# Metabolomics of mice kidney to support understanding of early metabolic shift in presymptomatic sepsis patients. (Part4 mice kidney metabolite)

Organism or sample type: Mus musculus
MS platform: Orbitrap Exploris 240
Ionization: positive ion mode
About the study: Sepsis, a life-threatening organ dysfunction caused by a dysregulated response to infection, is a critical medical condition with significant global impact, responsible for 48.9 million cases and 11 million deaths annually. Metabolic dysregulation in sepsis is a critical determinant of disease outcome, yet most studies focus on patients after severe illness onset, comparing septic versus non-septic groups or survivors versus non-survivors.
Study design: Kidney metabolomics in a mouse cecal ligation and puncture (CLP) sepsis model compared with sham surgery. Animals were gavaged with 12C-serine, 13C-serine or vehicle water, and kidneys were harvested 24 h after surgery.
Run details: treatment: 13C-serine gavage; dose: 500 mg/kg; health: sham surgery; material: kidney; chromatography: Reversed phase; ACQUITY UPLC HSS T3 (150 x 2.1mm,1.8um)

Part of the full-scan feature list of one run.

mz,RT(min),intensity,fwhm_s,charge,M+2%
80.049,3.17,4.2e5,42,-,-
212.113,3.18,4.4e5,4,1,-
135.969,3.18,3.8e5,46,-,-
163.060,3.18,3.0e5,5,1,-
217.068,3.18,2.5e5,5,1,-
89.964,3.20,7.5e5,22,1,-
168.066,3.23,2.1e5,5,1,-
80.049,3.24,4.2e5,5,-,-
306.160,3.26,4.9e5,5,1,4
117.959,3.29,1.3e6,4,-,-
80.049,3.30,4.3e5,8,-,-
191.103,3.30,4.1e5,5,1,-
278.117,3.34,2.7e5,5,1,-
112.050,3.35,2.8e5,5,-,-
247.129,3.35,1.6e5,7,1,-
117.959,3.37,1.3e6,4,-,-
89.964,3.38,7.4e5,7,-,-
251.106,3.38,3.5e5,5,1,5
176.972,3.38,2.2e5,177,-,-
160.133,3.39,1.9e5,5,-,-
117.959,3.40,1.3e6,3,-,-
389.214,3.48,1.7e5,5,1,-
117.959,3.49,1.4e6,7,-,-
89.964,3.49,7.7e5,7,-,-
246.145,3.49,5.9e5,5,1,-
80.049,3.53,4.5e5,10,-,-
201.087,3.53,2.2e5,5,1,-
175.108,3.56,5.2e5,5,1,-
72.081,3.56,2.0e5,6,-,-
205.118,3.56,1.8e5,5,1,-
80.049,3.57,4.5e5,5,-,-
107.070,3.57,2.6e5,5,-,-
89.060,3.57,1.6e5,8,-,-
117.959,3.58,1.4e6,5,-,-
89.964,3.61,7.9e5,6,-,-
264.873,3.62,2.7e5,99,-,-
221.113,3.62,2.4e5,4,-,-
136.062,3.63,2.6e5,2,-,-
80.049,3.66,4.6e5,12,-,-
117.959,3.67,1.4e6,5,-,-
263.889,3.67,2.1e5,89,-,-
317.193,3.69,1.7e5,5,1,-
89.964,3.77,7.7e5,24,-,-
135.969,3.77,4.0e5,32,-,-
87.044,3.77,2.1e5,3,-,-
246.145,3.78,8.4e5,5,1,-
86.096,3.79,1.2e6,2,-,-
73.969,3.80,2.7e5,2,-,-
116.107,3.82,3.5e5,3,-,-
313.310,3.82,1.7e5,248,-,-
232.027,3.84,3.4e5,5,1,9
69.070,3.84,2.8e5,4,-,-
73.969,3.84,2.6e5,12,-,-
116.107,3.85,5.9e5,4,1,-
247.140,3.87,3.1e5,6,1,-
117.959,3.89,1.4e6,7,-,-
218.139,3.90,6.6e5,6,1,-
80.049,3.94,4.4e5,10,-,-
232.129,3.95,1.9e5,5,1,-
96.159,3.97,2.5e5,2,-,-
117.959,3.99,1.4e6,7,-,-
290.182,3.99,2.2e5,6,1,-
95.153,4.00,3.2e5,2,-,-
477.391,4.03,1.6e5,3,-,-
189.123,4.04,1.0e6,4,1,-
242.089,4.04,5.2e5,5,1,8
95.153,4.05,1.2e6,5,1,3
191.103,4.05,3.0e5,5,1,-
140.152,4.06,2.8e5,5,-,-
150.055,4.08,1.6e6,4,1,-
260.172,4.08,1.4e6,6,1,1
168.065,4.12,1.6e6,6,1,-
69.045,4.12,5.6e5,120,-,-
74.096,4.12,2.2e5,8,-,-
86.096,4.13,1.5e6,2,-,-
117.959,4.14,1.4e6,12,-,-
89.964,4.14,6.7e5,3,-,-
73.969,4.17,2.8e5,5,-,-
162.956,4.17,2.1e5,113,-,-
384.188,4.17,1.8e5,6,1,-
87.100,4.19,1.1e6,2,1,-
232.027,4.19,1.1e6,6,1,10
447.203,4.19,6.0e5,5,-,-
345.225,4.19,4.2e5,5,1,-
502.130,4.19,2.7e5,5,2,-
474.667,4.19,2.0e5,4,2,-
894.407,4.19,1.7e5,3,1,23
317.182,4.19,1.6e5,5,1,-
448.210,4.20,6.4e5,4,1,-
317.116,4.20,6.2e5,4,1,17
578.298,4.20,3.4e5,5,1,-
363.121,4.20,3.4e5,5,1,-
763.311,4.20,3.4e5,4,1,24
154.084,4.20,1.9e5,5,-,-
87.100,4.21,1.1e6,5,1,-
221.095,4.22,5.1e5,4,1,-
260.160,4.22,3.2e5,3,1,-
237.090,4.22,2.0e5,5,-,-
367.144,4.23,1.2e6,3,1,-
246.079,4.23,1.6e5,3,-,-
